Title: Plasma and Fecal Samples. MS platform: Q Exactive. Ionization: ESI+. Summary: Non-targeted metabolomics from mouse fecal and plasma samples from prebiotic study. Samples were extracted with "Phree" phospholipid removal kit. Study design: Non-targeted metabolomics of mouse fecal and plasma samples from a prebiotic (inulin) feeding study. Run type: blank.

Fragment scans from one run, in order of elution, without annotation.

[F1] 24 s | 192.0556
87.0922(55),105.9633(61),123.9646(378),128.0196(67),146.9803(58),149.0136(117),151.0292(886),167.0242(205),169.0397(999),179.0354(74)

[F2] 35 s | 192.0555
87.0923(65),105.9633(51),123.9646(375),128.0193(58),146.9804(53),149.0136(130),151.0291(890),167.0240(195),169.0397(999),179.0354(83)

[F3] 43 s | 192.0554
87.0923(53),105.9633(52),123.9646(352),128.0195(63),146.9802(56),149.0135(132),151.0292(916),167.0241(202),169.0397(999),179.0355(63)

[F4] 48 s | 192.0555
87.0924(42),105.9632(47),123.9646(438),128.0194(68),146.9803(68),149.0136(120),151.0292(886),167.0241(204),169.0398(999),179.0353(77)

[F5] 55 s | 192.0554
87.0922(62),105.9636(62),123.9646(476),128.0195(46),146.9803(70),149.0135(108),151.0292(897),167.0242(185),169.0398(999),179.0351(80)

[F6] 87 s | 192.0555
87.0923(51),105.9634(75),123.9646(421),128.0197(76),146.9805(70),149.0137(123),151.0292(839),167.0241(167),169.0398(999),179.0353(85)

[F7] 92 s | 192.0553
87.0923(50),105.9631(65),123.9646(428),128.0194(82),146.9803(62),149.0135(113),151.0292(859),167.0241(192),169.0398(999),179.0353(71)

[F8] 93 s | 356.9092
90.9772(999),220.9346(814),288.9219(379)

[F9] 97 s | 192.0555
87.0923(59),105.9633(72),123.9646(395),128.0195(85),146.9804(60),149.0136(147),151.0292(857),167.0241(201),169.0397(999),179.0354(76)

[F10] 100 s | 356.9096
90.9772(999),220.9346(823),288.9220(379)

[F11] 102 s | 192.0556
87.0922(48),105.9633(65),123.9646(373),128.0194(99),146.9805(65),149.0136(109),151.0292(888),167.0240(177),169.0397(999),179.0353(90)

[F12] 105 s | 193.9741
108.9615(353),111.9688(138),135.0442(227),141.9704(142),142.9781(109),152.9509(112),153.0274(910),169.0222(188),170.9733(244),171.0380(999)

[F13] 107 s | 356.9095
90.9772(999),220.9346(861),288.9219(346)

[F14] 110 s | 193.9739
108.9614(322),111.9687(142),135.0442(229),141.9705(148),151.0115(139),152.9510(112),153.0273(882),169.0222(210),170.9731(249),171.0379(999)

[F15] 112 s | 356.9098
90.9772(999),220.9346(862),288.9221(389)

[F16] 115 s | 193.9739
108.9615(321),111.9688(162),135.0441(184),141.9704(131),151.0118(101),152.9510(108),153.0274(777),169.0224(174),170.9731(271),171.0379(999)

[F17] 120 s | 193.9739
108.9614(334),111.9687(173),135.0442(175),141.9704(135),151.0117(131),152.9504(114),153.0273(932),169.0225(189),170.9733(239),171.0379(999)

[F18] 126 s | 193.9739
108.9614(342),111.9688(218),135.0442(181),141.9705(173),151.0117(121),152.9509(114),153.0273(905),169.0221(202),170.9733(279),171.0378(999)

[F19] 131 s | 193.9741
108.9615(380),111.9688(230),135.0443(192),141.9707(153),151.0117(127),152.9503(132),153.0274(848),169.0224(210),170.9732(258),171.0380(999)

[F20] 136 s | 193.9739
108.9614(377),111.9687(221),135.0442(203),141.9705(171),151.0117(122),152.9500(132),153.0273(794),169.0223(187),170.9732(272),171.0379(999)

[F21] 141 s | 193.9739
108.9615(393),111.9688(246),135.0443(196),141.9706(185),152.9508(141),153.0274(976),169.0223(199),170.9596(129),170.9732(296),171.0380(999)

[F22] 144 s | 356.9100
90.9772(999),220.9347(706),288.9222(324)

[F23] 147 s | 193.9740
108.9615(488),111.9687(322),135.0443(227),141.9704(175),152.9499(147),153.0274(974),169.0224(235),170.9599(150),170.9733(324),171.0380(999)

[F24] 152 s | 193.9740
108.9615(415),111.9688(320),129.9791(139),135.0442(212),141.9704(176),153.0274(876),169.0222(231),170.9595(167),170.9734(290),171.0380(999)

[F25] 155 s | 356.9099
90.9772(999),220.9346(866),288.9218(378)

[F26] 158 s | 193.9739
108.9615(486),111.9688(404),129.9792(169),135.0443(228),141.9704(231),153.0274(920),169.0223(213),170.9592(164),170.9734(331),171.0379(999)

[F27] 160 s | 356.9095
90.9772(999),220.9347(815),288.9221(312)

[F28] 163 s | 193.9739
108.9615(457),111.9688(370),129.9792(167),135.0444(222),141.9703(152),153.0274(822),169.0224(199),170.9594(144),170.9732(328),171.0380(999)

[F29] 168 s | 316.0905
148.9773(136),208.9807(85),210.9507(41),222.9963(52),224.9748(46),275.0631(158),293.0741(999),316.0904(245)

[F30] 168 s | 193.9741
108.9614(486),111.9688(476),129.9790(161),135.0444(245),141.9707(203),152.9508(171),153.0275(888),169.0222(171),170.9733(346),171.0381(999)

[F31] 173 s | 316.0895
148.9772(145),208.9804(68),222.9957(51),275.0632(151),293.0742(999),316.0901(254)

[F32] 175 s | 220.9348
90.9773(999),165.0546(59),174.9854(82),175.0282(41),198.0013(58),198.0184(272)

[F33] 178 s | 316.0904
148.9772(149),208.9805(78),222.9960(64),224.9751(43),275.0634(160),293.0741(999),316.0902(266)

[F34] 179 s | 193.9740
108.9614(473),111.9688(499),129.9791(221),135.0441(256),141.9705(197),152.9507(153),153.0274(888),169.0224(168),170.9731(364),171.0379(999)

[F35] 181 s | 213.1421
84.9603(30),129.0481(159),131.0274(48),145.0429(254),147.0222(26),148.9684(15),179.1001(61),195.1313(172),197.1106(77),213.1419(999)

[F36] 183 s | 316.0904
148.9773(160),208.9805(83),222.9957(54),224.9748(45),275.0631(144),293.0741(999),316.0902(272)

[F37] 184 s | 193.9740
108.9614(517),111.9687(516),129.9792(194),135.0442(230),141.9705(212),153.0274(850),169.0223(213),170.9594(190),170.9733(384),171.0379(999)

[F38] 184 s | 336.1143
90.9770(132),173.0819(139),182.9753(113),187.9775(349),196.9902(581),201.9928(130),211.0062(252),215.0006(142),290.0816(999),313.0979(982)

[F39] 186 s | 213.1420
84.9603(34),113.0170(15),129.0481(172),131.0274(46),145.0429(273),147.0220(20),179.1000(60),195.1313(188),197.1106(92),213.1419(999)

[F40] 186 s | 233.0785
109.0051(30),164.9308(36),173.0969(24),189.1026(81),192.0560(56),205.0975(35),215.0895(136),215.1077(24),216.1491(41),233.0784(999)

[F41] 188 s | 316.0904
148.9773(153),208.9805(90),222.9962(58),224.9756(47),275.0634(161),293.0742(999),316.0901(245)

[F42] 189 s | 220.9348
90.9772(999),161.0963(52),165.0547(62),174.9853(89),198.0007(70),198.0182(352)

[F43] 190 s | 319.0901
150.9753(122),210.9796(58),278.0640(142),295.0721(144),296.0746(999),319.0898(280)

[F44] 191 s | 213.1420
113.0168(15),129.0480(163),131.0273(45),145.0428(264),147.0220(23),179.0999(51),195.1313(175),197.1105(85),213.1418(999)

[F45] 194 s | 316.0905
148.9773(145),208.9800(87),222.9960(50),275.0635(177),293.0742(999),316.0903(263)

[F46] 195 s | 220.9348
90.9772(999),165.0549(52),174.9852(81),198.0011(43),198.0184(286)

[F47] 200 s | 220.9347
90.9773(999),161.0961(54),165.0547(74),174.9852(110),198.0011(62),198.0185(336)

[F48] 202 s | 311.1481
90.9772(110),123.0421(573),137.0575(360),179.0687(71),181.0837(445),197.0790(82),237.1103(127),246.9055(143),293.2411(999),311.1465(498)

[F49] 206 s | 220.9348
90.9773(999),137.0597(52),161.0963(52),165.0549(69),174.9851(117),198.0010(48),198.0186(387)

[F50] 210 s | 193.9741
108.9615(625),111.9688(764),129.9792(315),135.0443(334),141.9705(269),153.0274(939),169.0224(226),170.9597(248),170.9733(367),171.0380(999)

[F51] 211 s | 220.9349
90.9772(999),137.0601(53),161.0961(47),165.0548(66),174.9850(95),198.0009(75),198.0184(362)

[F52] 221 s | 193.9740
108.9615(636),111.9688(811),129.9791(352),135.0443(376),141.9704(232),152.9509(213),153.0273(909),170.9597(231),170.9732(436),171.0379(999)

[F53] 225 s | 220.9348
90.9773(999),165.0547(71),174.9853(102),198.0010(58),198.0185(351)

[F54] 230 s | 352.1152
76.8903(10),90.9776(14),193.8859(10),270.0603(21),311.0858(13),334.1048(206),334.1657(12),352.1157(999)

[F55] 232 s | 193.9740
108.9615(745),111.9688(935),129.9791(405),135.0444(331),141.9703(262),152.9505(268),153.0274(958),169.0224(230),170.9731(453),171.0379(999)

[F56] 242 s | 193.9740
108.9614(659),111.9688(999),129.9792(391),130.0169(215),135.0443(258),141.9705(229),152.9499(210),153.0274(717),170.9731(392),171.0381(686)

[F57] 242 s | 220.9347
90.9772(999),137.0597(64),161.0962(67),165.0546(88),174.9852(134),198.0012(64),198.0186(459)

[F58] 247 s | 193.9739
108.9614(619),111.9687(999),129.9793(401),135.0442(374),141.9704(236),152.9507(234),153.0274(644),170.9598(202),170.9731(400),171.0379(701)

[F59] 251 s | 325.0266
84.9604(78),137.0581(85),167.0057(91),260.8903(76),260.9342(132),278.9010(80),297.0318(999),299.0106(193),315.0432(451),325.0277(142)

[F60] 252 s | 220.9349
90.9772(999),137.0598(67),161.0966(43),165.0549(82),174.9851(112),198.0010(60),198.0186(432)

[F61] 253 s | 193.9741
108.9615(655),111.9687(999),129.9792(404),135.0442(396),141.9706(232),152.9496(215),153.0274(609),170.9592(220),170.9730(359),171.0379(698)

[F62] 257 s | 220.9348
90.9772(999),137.0599(42),154.0286(50),161.0962(42),165.0549(96),174.9851(102),198.0011(63),198.0186(495)

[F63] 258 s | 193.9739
108.9614(832),111.9688(999),129.9791(397),130.0168(228),135.0440(358),141.9704(267),152.9494(220),153.0273(703),170.9730(469),171.0378(785)

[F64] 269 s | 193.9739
108.9615(685),111.9688(999),129.9792(304),135.0443(372),141.9705(272),152.9511(218),153.0272(551),170.9597(207),170.9735(359),171.0379(616)

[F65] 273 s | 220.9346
90.9772(999),137.0596(61),154.0289(49),161.0964(53),165.0545(92),174.9848(118),198.0009(89),198.0184(559)

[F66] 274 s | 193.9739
108.9615(624),111.9688(999),129.9791(422),130.0168(188),135.0443(388),152.9507(287),153.0273(520),170.9598(239),170.9734(349),171.0380(553)

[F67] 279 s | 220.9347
90.9772(999),137.0598(69),154.0290(49),161.0957(72),165.0548(107),174.9847(123),198.0010(88),198.0185(572)

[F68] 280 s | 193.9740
108.9615(643),111.9688(999),129.9792(436),135.0443(316),141.9704(213),152.9504(222),153.0274(481),170.9597(215),170.9733(317),171.0381(539)

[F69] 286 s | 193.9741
108.9614(681),111.9688(999),129.9792(403),130.0172(187),135.0442(433),152.9505(221),153.0273(420),170.9599(191),170.9732(247),171.0381(428)

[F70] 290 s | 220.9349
90.9772(999),137.0600(91),154.0287(85),161.0960(72),165.0547(113),174.9853(143),198.0186(738)

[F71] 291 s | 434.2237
182.9748(51),187.9774(159),196.9903(272),201.9940(63),211.0062(89),215.0012(87),216.0087(47),225.0217(46),388.1914(999),411.2085(170)

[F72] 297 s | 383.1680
121.0627(999),123.0420(934),135.0781(338),137.0575(974),151.0735(207),164.0810(308),178.0965(72),179.0677(237),253.1044(272),383.1684(198)

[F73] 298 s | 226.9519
90.9772(999),158.9642(117),186.1855(216)

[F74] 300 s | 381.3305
113.0174(17),129.0481(106),131.0277(20),145.0429(145),147.0220(12),213.0869(11),347.2881(24),363.3194(63),365.2996(35),381.3300(999)

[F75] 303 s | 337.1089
93.0705(20),95.0859(19),109.1019(26),121.1022(29),123.0810(21),168.0660(37),195.0995(23),276.0190(19),319.3103(25),337.1060(999)

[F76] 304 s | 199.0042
97.0082(48),106.9924(165),125.0029(320),148.9773(999),158.0030(215),158.1541(64),171.9929(70),176.0134(80),199.0042(519)

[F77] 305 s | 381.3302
113.0170(15),129.0482(120),131.0272(17),145.0429(154),147.0223(9),345.2722(9),347.2884(22),363.3185(75),365.2982(36),381.3299(999)

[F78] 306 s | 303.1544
90.9772(155),153.0038(15),155.0194(14),171.0141(99),173.0189(26),191.0292(218),220.9346(34),239.1128(22),256.8837(31),303.1541(999)

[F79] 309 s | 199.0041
106.9924(108),125.0028(183),130.9664(44),148.9772(999),158.0030(124),158.1543(46),171.9931(80),176.0137(71),199.0042(524)

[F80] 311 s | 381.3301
113.0169(9),129.0482(130),131.0275(22),145.0430(162),147.0223(12),345.2747(8),347.2877(24),363.3195(68),365.2983(36),381.3300(999)

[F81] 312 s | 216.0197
148.9773(61),151.9389(49),162.9926(73),193.0036(999),216.0194(162)

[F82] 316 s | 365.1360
81.0706(38),85.1016(31),90.9773(52),95.0864(39),102.0866(31),109.1014(40),263.7483(28),324.2320(59),347.1682(36),365.1366(999)

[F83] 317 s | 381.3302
113.0171(12),129.0482(116),131.0273(19),145.0430(160),147.0220(10),313.1750(13),347.2880(19),363.3196(67),365.2985(37),381.3299(999)

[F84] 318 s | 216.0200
148.9774(67),151.9395(48),162.9930(73),193.0036(999),216.0195(162)

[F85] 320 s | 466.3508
194.9350(53),262.9227(99),297.0346(48),376.2711(62),376.3187(916),425.2214(465),466.3483(999)

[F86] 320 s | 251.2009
81.0709(279),83.0862(268),95.0861(267),97.0654(701),113.0601(367),125.0599(381),139.0756(316),191.1797(999),195.1385(299),251.1994(553)

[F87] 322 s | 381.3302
113.0173(11),129.0481(127),131.0276(20),145.0430(168),147.0223(8),347.2888(22),363.3193(68),365.2983(38),381.3300(999)

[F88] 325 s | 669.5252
214.9871(70),229.0014(153),339.2286(711),415.2258(51),507.4166(791),567.3817(43),583.4138(88),651.5126(75),653.4933(65),669.5237(999)

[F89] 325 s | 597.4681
209.0482(47),343.1684(92),507.4166(999),581.4348(125),597.4668(403)

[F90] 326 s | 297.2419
81.0706(353),83.0862(212),95.0861(418),107.0859(198),109.1017(227),121.1016(387),135.1169(295),233.2267(340),251.2372(466),297.2404(999)

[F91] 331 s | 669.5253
214.9862(79),229.0015(149),247.0118(47),339.2285(684),399.1935(44),507.4165(862),583.4160(72),651.5155(82),653.4926(84),669.5240(999)

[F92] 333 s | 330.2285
153.0035(212),155.0192(180),171.0141(999),194.0301(52),221.1024(82),223.1182(105),239.1130(364),307.2120(239)

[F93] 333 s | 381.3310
113.0170(15),129.0482(130),131.0276(20),145.0430(161),147.0223(14),347.2875(25),363.3200(67),365.2982(35),381.3302(999)

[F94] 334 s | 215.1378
115.0127(13),133.0231(67),147.0387(270),149.0179(17),192.0192(32),199.1064(110),215.1379(999)

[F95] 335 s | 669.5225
214.9858(65),229.0017(154),339.2286(664),415.2263(49),507.4169(784),567.3837(51),583.4136(69),651.5112(75),653.4930(69),669.5242(999)

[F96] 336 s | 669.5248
214.9856(62),229.0017(149),339.2286(669),415.2250(44),507.4166(776),567.3848(40),583.4144(56),651.5132(68),653.4924(69),669.5240(999)

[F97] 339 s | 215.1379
115.0126(11),133.0230(67),147.0386(259),149.0179(17),192.0193(105),199.1063(109),215.1378(999)

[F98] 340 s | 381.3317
95.0865(7),113.0172(9),129.0482(105),131.0274(20),145.0430(141),147.0224(9),347.2874(22),363.3203(67),365.2989(32),381.3304(999)

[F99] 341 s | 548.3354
119.0493(90),163.1119(367),175.1119(151),213.0915(254),241.0859(117),269.1534(119),297.1487(999),353.2114(435),391.1929(54),495.2634(54)

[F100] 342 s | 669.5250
214.9863(73),229.0017(148),339.2285(709),415.2273(39),507.4168(766),567.3842(52),583.4131(66),651.5098(90),653.4919(77),669.5241(999)
